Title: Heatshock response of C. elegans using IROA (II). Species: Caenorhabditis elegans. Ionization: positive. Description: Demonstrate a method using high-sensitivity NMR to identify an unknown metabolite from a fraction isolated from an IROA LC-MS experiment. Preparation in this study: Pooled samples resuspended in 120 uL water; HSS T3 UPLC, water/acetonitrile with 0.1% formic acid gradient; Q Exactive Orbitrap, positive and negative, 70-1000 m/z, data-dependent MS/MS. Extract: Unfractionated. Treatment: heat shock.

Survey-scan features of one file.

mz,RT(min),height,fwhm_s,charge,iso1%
84.081,2.89,1.8e7,3,-,-
167.082,2.90,1.8e6,4,-,-
158.058,2.93,1.9e7,4,-,-
154.044,2.93,5.9e6,4,1,14
157.054,2.93,5.8e6,4,-,-
135.084,2.95,1.8e6,5,-,-
154.047,2.95,1.6e6,5,-,-
265.118,2.96,1.7e6,3,-,-
84.081,2.96,1.5e7,2,-,-
194.074,2.96,8.8e6,5,-,-
134.072,2.96,2.0e6,5,-,-
210.048,2.96,2.0e6,6,-,-
193.071,2.97,3.5e6,5,-,-
132.066,2.97,3.3e6,6,-,-
189.058,2.99,2.5e6,6,-,-
365.160,2.99,1.6e6,4,-,-
188.054,2.99,7.4e6,6,-,-
170.086,2.99,6.3e6,5,-,-
359.139,2.99,3.8e6,3,1,28
204.028,2.99,1.8e6,6,-,-
353.119,3.00,1.8e6,4,-,-
102.970,3.02,4.0e6,60,-,-
84.960,3.02,3.0e6,61,-,-
125.986,3.03,3.0e6,13,-,-
120.981,3.03,2.0e6,59,-,-
118.943,3.04,4.3e6,55,-,-
91.113,3.07,1.7e7,1,-,-
84.081,3.08,1.7e7,5,-,-
232.027,3.09,2.2e6,7,-,-
154.084,3.10,1.2e7,5,-,-
160.104,3.10,1.0e7,6,-,-
159.101,3.10,3.7e6,5,-,-
89.107,3.10,3.6e6,6,-,-
155.087,3.11,3.5e6,5,-,-
87.100,3.12,1.9e7,3,1,14
84.081,3.12,1.8e7,6,-,-
140.126,3.12,2.0e6,6,-,-
133.100,3.13,1.8e6,2,-,-
238.047,3.13,1.7e6,7,-,-
132.097,3.13,2.6e6,3,-,-
173.140,3.14,1.9e7,6,-,-
179.160,3.14,1.0e7,6,-,-
174.143,3.14,7.0e6,6,-,-
178.157,3.14,5.1e6,6,-,-
175.146,3.14,2.0e6,6,-,-
145.088,3.19,4.6e6,2,-,-
84.081,3.20,1.7e7,3,-,-
137.079,3.20,4.8e6,6,-,-
123.044,3.20,2.8e6,7,-,-
86.060,3.20,1.9e6,5,1,13
167.061,3.20,1.9e6,6,-,-
174.085,3.21,1.8e7,6,-,-
165.055,3.21,1.7e7,6,-,-
189.105,3.21,1.5e7,6,-,-
213.093,3.21,1.3e7,6,-,-
204.063,3.21,1.1e7,6,-,-
212.090,3.21,6.4e6,6,-,-
205.067,3.21,4.8e6,6,1,24
188.101,3.21,3.0e6,6,-,-
172.078,3.21,2.1e6,6,-,-
276.101,3.21,1.8e6,9,-,-
211.087,3.21,1.7e6,6,-,-
144.103,3.21,1.3e7,6,-,-
136.076,3.21,1.2e7,4,-,-
166.058,3.21,7.4e6,6,-,-
173.082,3.22,9.4e6,6,-,-
143.099,3.22,6.0e6,6,-,-
130.068,3.22,2.5e6,6,-,-
145.088,3.23,7.7e6,4,-,-
84.081,3.23,1.6e7,2,-,-
100.076,3.23,1.4e7,7,-,-
143.082,3.23,8.9e6,3,-,-
147.095,3.23,7.9e6,3,-,-
149.102,3.23,5.9e6,5,-,-
144.085,3.23,3.9e6,5,-,-
146.092,3.23,3.6e6,5,-,-
148.098,3.23,3.5e6,5,-,-
113.035,3.35,4.1e6,5,-,-
117.048,3.35,2.6e6,5,-,-
100.076,3.35,1.3e7,3,-,-
171.063,3.37,2.4e6,5,-,-
113.060,3.38,3.2e6,6,-,-
88.076,3.39,7.0e6,100,-,-
100.076,3.42,1.4e7,4,-,-
129.076,3.47,3.3e6,6,-,-
123.055,3.47,4.1e6,6,-,-
185.165,3.47,1.6e6,10,-,-
84.081,3.48,1.7e7,6,-,-
100.076,3.49,1.4e7,4,-,-
100.076,3.52,1.4e7,2,-,-
118.123,3.52,4.2e6,24,-,-
100.076,3.55,1.4e7,3,-,-
136.953,3.57,4.4e6,61,-,-
100.076,3.59,1.4e7,2,-,-
146.165,3.62,5.2e6,37,-,-
153.189,3.62,4.1e6,37,-,-
152.185,3.62,1.9e6,37,-,-
118.123,3.63,5.9e6,7,-,-
156.138,3.64,3.4e6,2,-,-
147.169,3.67,1.9e6,28,-,-
154.123,3.67,1.8e6,10,-,-
100.076,3.68,1.5e7,6,-,-
156.138,3.68,1.8e7,4,1,10
159.969,3.68,8.9e6,64,1,4
157.142,3.68,1.6e6,4,-,-
145.050,3.69,2.0e6,4,1,8
100.076,3.71,1.5e7,2,-,-
118.086,3.73,1.8e7,41,1,10
100.076,3.74,1.5e7,1,-,-
170.077,3.75,2.1e6,4,-,-
118.123,3.77,1.1e7,11,1,7
123.103,3.77,3.3e6,19,-,-
164.057,3.77,2.8e6,3,-,-
100.076,3.78,1.6e7,2,-,-
109.124,3.78,1.7e6,31,-,-
122.100,3.78,1.8e6,18,-,-
136.062,3.79,1.7e6,2,-,-
141.959,3.80,1.5e7,46,1,3
79.018,3.80,3.4e6,15,-,-
184.986,3.80,2.0e6,34,-,-
201.008,3.80,2.9e6,20,-,-
210.048,3.80,2.3e6,3,-,-
194.074,3.81,6.8e6,3,-,-
143.997,3.81,3.0e6,34,-,-
193.071,3.81,2.9e6,2,-,-
188.054,3.81,5.8e6,3,-,-
359.139,3.81,2.6e6,2,1,33
189.058,3.81,2.2e6,3,1,21
204.028,3.81,2.0e6,3,-,-
170.086,3.82,1.2e7,2,-,-
113.964,3.82,5.4e6,37,-,-
173.089,3.82,3.3e6,3,-,-
130.086,3.82,1.9e6,4,-,-
184.144,3.82,1.9e6,4,-,-
191.168,3.82,1.6e6,4,-,-
337.157,3.82,3.7e6,2,1,30
331.137,3.82,1.8e6,2,-,-
311.097,3.84,1.1e7,3,-,-
307.585,3.84,1.0e7,3,2,46
310.595,3.84,5.6e6,3,-,-
310.094,3.84,2.8e6,3,-,-
314.107,3.84,2.5e6,3,-,-
248.178,3.84,2.3e6,9,-,-
311.598,3.84,1.7e7,3,-,-
312.100,3.84,1.7e7,3,2,41
253.195,3.84,1.6e7,8,-,-
252.191,3.84,1.4e7,8,-,-
307.083,3.84,1.1e7,3,-,-
251.188,3.84,8.5e6,8,-,-
315.612,3.84,7.7e6,3,-,-
316.113,3.84,7.4e6,3,1,34
315.110,3.84,6.0e6,3,-,-
316.615,3.84,5.9e6,3,2,43
314.608,3.84,3.9e6,3,-,-
250.185,3.84,3.7e6,8,-,-
623.193,3.84,2.9e6,3,1,42
622.190,3.84,2.9e6,3,-,-
621.186,3.84,2.0e6,3,-,-
614.163,3.84,1.8e6,3,1,50
309.592,3.84,1.7e6,3,-,-
613.159,3.84,1.7e6,3,-,-
242.158,3.85,1.7e7,9,1,28
385.129,3.85,4.5e6,2,-,-
386.132,3.85,3.2e6,2,1,34
193.068,3.85,3.1e6,2,1,23
399.176,3.85,2.8e6,2,-,-
193.570,3.85,2.6e6,2,2,27
398.172,3.85,2.5e6,2,-,-
200.092,3.85,2.2e6,2,-,-
170.065,3.85,2.1e6,2,-,-
249.181,3.85,1.8e6,8,-,-
199.590,3.86,2.2e6,2,-,-
305.157,3.86,1.8e7,2,-,-
295.123,3.86,1.6e7,2,1,29
304.153,3.86,6.2e6,2,-,-
245.161,3.86,2.2e6,3,-,-
303.150,3.86,2.0e6,2,-,-
163.061,3.86,1.9e6,3,-,-
157.082,3.87,9.1e6,2,-,-
151.062,3.87,8.0e6,2,-,-
139.050,3.87,6.5e6,3,1,7
121.040,3.87,3.6e6,3,1,7
156.078,3.87,3.4e6,2,-,-
152.065,3.87,2.8e6,2,1,16
371.116,3.87,2.2e6,3,-,-
193.109,3.87,8.1e6,2,-,-
195.115,3.87,6.3e6,2,1,8
362.086,3.87,4.4e6,3,-,-
231.145,3.87,4.2e6,2,-,-
372.120,3.87,3.3e6,3,-,-
112.051,3.87,3.2e6,2,-,-
194.112,3.87,3.0e6,2,-,-
240.175,3.87,2.2e6,2,-,-
116.064,3.87,2.2e6,2,-,-
363.089,3.87,2.1e6,3,1,29
239.172,3.87,2.0e6,2,-,-
232.149,3.87,1.9e6,2,1,22
222.197,3.88,3.1e6,3,-,-
229.220,3.88,2.1e6,3,1,21
235.194,3.88,2.0e6,2,-,-
136.062,3.88,1.7e6,3,-,-
268.104,3.89,1.4e7,2,-,-
278.138,3.89,1.0e7,2,-,-
269.107,3.89,7.7e6,2,1,29
277.134,3.89,7.3e6,2,-,-
276.131,3.89,2.7e6,2,-,-
175.119,3.89,2.0e6,7,-,-
102.128,3.89,1.7e6,8,-,-
222.152,3.89,3.2e6,3,-,-
108.081,3.89,2.3e6,6,1,12
205.184,3.89,1.8e6,3,-,-
224.159,3.90,1.1e7,3,-,-
223.155,3.90,4.6e6,3,-,-
198.160,3.90,2.0e6,3,-,-
278.118,3.91,1.9e7,3,-,-
270.091,3.91,1.7e7,3,1,25
294.132,3.91,1.1e7,3,-,-
284.099,3.91,1.1e7,3,-,-
157.074,3.91,1.0e7,3,-,-
152.057,3.91,9.3e6,3,-,-
277.115,3.91,7.7e6,3,-,-
293.129,3.91,7.3e6,3,-,-
285.102,3.91,5.8e6,3,1,26
232.129,3.91,3.9e6,3,-,-
156.070,3.91,3.1e6,3,-,-
292.126,3.91,3.0e6,2,-,-
556.233,3.91,2.5e6,2,-,-
153.060,3.91,2.5e6,3,1,13
537.169,3.91,2.5e6,2,-,-
222.095,3.91,2.1e6,3,-,-
157.097,3.91,2.1e6,3,-,-
143.060,3.91,2.0e6,3,-,-
557.237,3.91,1.9e6,2,-,-
291.123,3.91,1.6e6,2,-,-
547.203,3.92,6.8e6,2,1,45
546.199,3.92,3.7e6,2,-,-
221.092,3.92,3.7e6,3,-,-
276.112,3.92,3.4e6,3,-,-
538.173,3.92,3.2e6,2,1,51
380.074,3.92,2.4e6,3,-,-
231.126,3.92,1.9e6,3,-,-
555.229,3.92,1.9e6,2,-,-
275.108,3.92,1.8e6,3,-,-
381.077,3.92,1.6e6,3,1,30
162.058,3.92,4.0e6,4,-,-
194.118,3.92,3.7e6,4,-,-
301.104,3.92,2.3e6,4,-,-
165.069,3.93,3.3e6,4,-,-
291.070,3.93,3.1e6,4,-,-
161.120,3.93,2.1e6,3,-,-
292.073,3.93,1.7e6,4,1,27
181.095,3.93,1.6e6,2,-,-
166.136,3.93,1.5e7,3,-,-
165.133,3.93,9.6e6,3,-,-
160.116,3.93,8.8e6,3,-,-
164.130,3.93,5.2e6,3,-,-
156.138,3.93,4.0e6,4,1,11
163.126,3.93,3.1e6,3,-,-
187.155,3.94,1.3e7,2,-,-
195.182,3.94,1.1e7,2,-,-
194.179,3.94,7.4e6,2,-,-
188.159,3.94,5.1e6,2,1,22
193.176,3.94,3.4e6,2,-,-
187.084,3.95,1.2e7,2,-,-
183.071,3.95,1.1e7,2,1,16
186.081,3.95,2.4e6,3,-,-
180.088,3.96,1.8e7,2,-,-
187.112,3.96,1.8e7,2,-,-
186.108,3.96,1.0e7,2,-,-
181.091,3.96,6.7e6,2,1,20
160.097,3.96,3.2e6,2,-,-
185.105,3.96,2.2e6,2,-,-
198.062,3.96,1.8e6,2,-,-
204.082,3.96,1.7e6,2,-,-
173.079,3.96,7.5e6,3,1,6
262.165,3.96,7.3e6,3,-,-
274.205,3.96,5.0e6,3,-,-
273.202,3.96,4.2e6,3,-,-
263.168,3.96,4.2e6,3,1,30
272.198,3.96,1.7e6,3,-,-
151.097,3.97,1.4e7,3,1,7
196.154,3.97,2.8e6,3,1,9
168.123,3.97,2.2e6,3,-,-
89.060,3.97,1.7e6,10,-,-
144.066,3.97,2.1e6,3,-,-
181.064,3.97,1.9e6,3,-,-
194.104,3.97,1.9e6,3,-,-
202.131,3.97,1.7e6,3,-,-
81.521,4.00,2.8e6,13,-,-
100.112,4.02,1.2e7,2,1,6
263.097,4.02,7.6e6,3,1,12
127.076,4.02,2.3e6,2,-,-
392.115,4.03,2.2e6,3,-,-
162.105,4.03,2.2e6,2,-,-
393.118,4.03,2.0e6,3,-,-
156.085,4.03,1.8e6,3,-,-
380.075,4.03,3.2e6,3,-,-
381.078,4.03,2.1e6,3,1,34
153.066,4.04,1.6e7,3,-,-
159.086,4.04,1.6e7,3,-,-
154.070,4.04,5.4e6,3,1,12
158.083,4.04,5.3e6,3,-,-
142.063,4.05,2.1e6,4,-,-
322.187,4.05,1.7e6,3,-,-
99.044,4.05,1.7e6,4,-,-
101.060,4.05,5.7e6,3,1,7
164.074,4.07,3.2e6,3,-,-
249.135,4.07,1.8e6,3,1,20
217.105,4.07,3.6e6,7,1,9
81.521,4.07,3.1e6,3,-,-
169.091,4.07,3.1e6,2,-,-
240.181,4.08,2.2e6,7,-,-
83.060,4.09,4.9e6,13,-,-
138.091,4.09,4.1e6,2,1,10
122.547,4.09,3.5e6,10,-,-
277.202,4.09,2.8e6,4,-,-
278.206,4.09,1.9e6,3,-,-
291.249,4.09,1.9e6,3,-,-
284.226,4.09,5.2e6,3,1,32
283.222,4.09,2.3e6,3,-,-
145.035,4.09,1.8e6,13,-,-
126.101,4.10,1.2e7,1,-,-
367.150,4.10,2.9e6,3,-,-
383.204,4.10,1.7e6,2,-,-
146.081,4.10,1.6e6,2,-,-
103.054,4.10,5.9e6,1,-,-
368.153,4.10,2.5e6,3,-,-
245.150,4.10,1.7e6,2,-,-
219.125,4.11,4.6e6,2,-,-
218.122,4.11,2.9e6,3,-,-
153.189,4.11,2.4e6,8,-,-
215.168,4.11,1.6e6,2,-,-
209.092,4.12,6.7e6,2,-,-
176.123,4.12,3.9e6,3,-,-
210.095,4.12,2.5e6,3,-,-
192.065,4.12,1.8e6,2,-,-
131.049,4.12,1.5e7,1,-,-
124.094,4.12,6.5e6,3,-,-
132.053,4.12,6.4e6,3,-,-
114.073,4.12,6.4e6,3,-,-
176.113,4.12,5.6e6,3,-,-
108.052,4.12,2.2e6,3,-,-
77.038,4.12,2.2e6,2,-,-
91.053,4.12,2.2e6,2,-,-
198.113,4.12,2.1e6,3,-,-
98.077,4.12,1.8e6,2,-,-
138.073,4.12,1.8e6,3,-,-
103.054,4.13,1.7e7,2,-,-
125.098,4.13,1.2e7,3,-,-
157.087,4.13,1.1e7,3,-,-
150.063,4.13,1.1e7,3,-,-
110.078,4.13,9.2e6,3,1,5
104.058,4.13,8.6e6,3,-,-
139.076,4.13,8.0e6,3,-,-
107.049,4.13,5.7e6,3,-,-
199.116,4.13,4.1e6,3,-,-
190.086,4.13,4.0e6,3,-,-
124.085,4.13,2.7e6,3,-,-
91.054,4.13,2.6e6,2,-,-
113.069,4.13,2.4e6,3,-,-
109.074,4.13,2.2e6,3,-,-
188.068,4.13,2.1e6,3,-,-
129.105,4.13,1.8e6,3,-,-
197.099,4.13,1.7e6,3,-,-
171.103,4.13,1.7e7,3,-,-
140.079,4.13,1.3e7,2,-,-
118.065,4.13,4.4e6,3,-,-
156.083,4.13,3.3e6,3,-,-
151.066,4.13,3.2e6,3,-,-
105.061,4.13,2.2e6,3,-,-
83.058,4.13,1.9e6,2,-,-
208.144,4.13,1.6e6,3,-,-
191.089,4.14,2.4e6,3,-,-
267.097,4.14,2.2e6,2,-,-
302.196,4.14,1.8e6,3,-,-
231.134,4.14,1.7e6,3,-,-
83.060,4.14,5.6e6,3,1,6
146.165,4.14,2.6e6,33,-,-
105.093,4.16,4.5e6,3,-,-
281.107,4.16,3.6e6,3,1,14
82.065,4.16,2.4e6,32,-,-
261.111,4.16,2.7e6,3,-,-
167.084,4.16,2.4e6,2,-,-
101.079,4.17,9.7e6,13,1,5
158.118,4.17,2.7e6,2,-,-
251.077,4.17,1.9e6,3,-,-
260.107,4.17,1.7e6,2,-,-
89.507,4.17,3.3e6,14,-,-
142.063,4.17,2.9e6,3,-,-
137.046,4.17,2.4e6,3,-,-
384.115,4.19,2.2e6,3,-,-
217.105,4.20,1.6e7,3,1,7
240.180,4.20,1.1e7,3,1,10
125.986,4.20,6.3e6,30,1,4
81.521,4.20,3.7e6,8,-,-
212.149,4.20,2.8e6,3,1,11
243.183,4.20,2.0e6,3,2,28
233.079,4.20,1.7e6,3,1,14
98.984,4.22,1.7e6,3,-,-
243.026,4.23,2.5e6,3,-,-
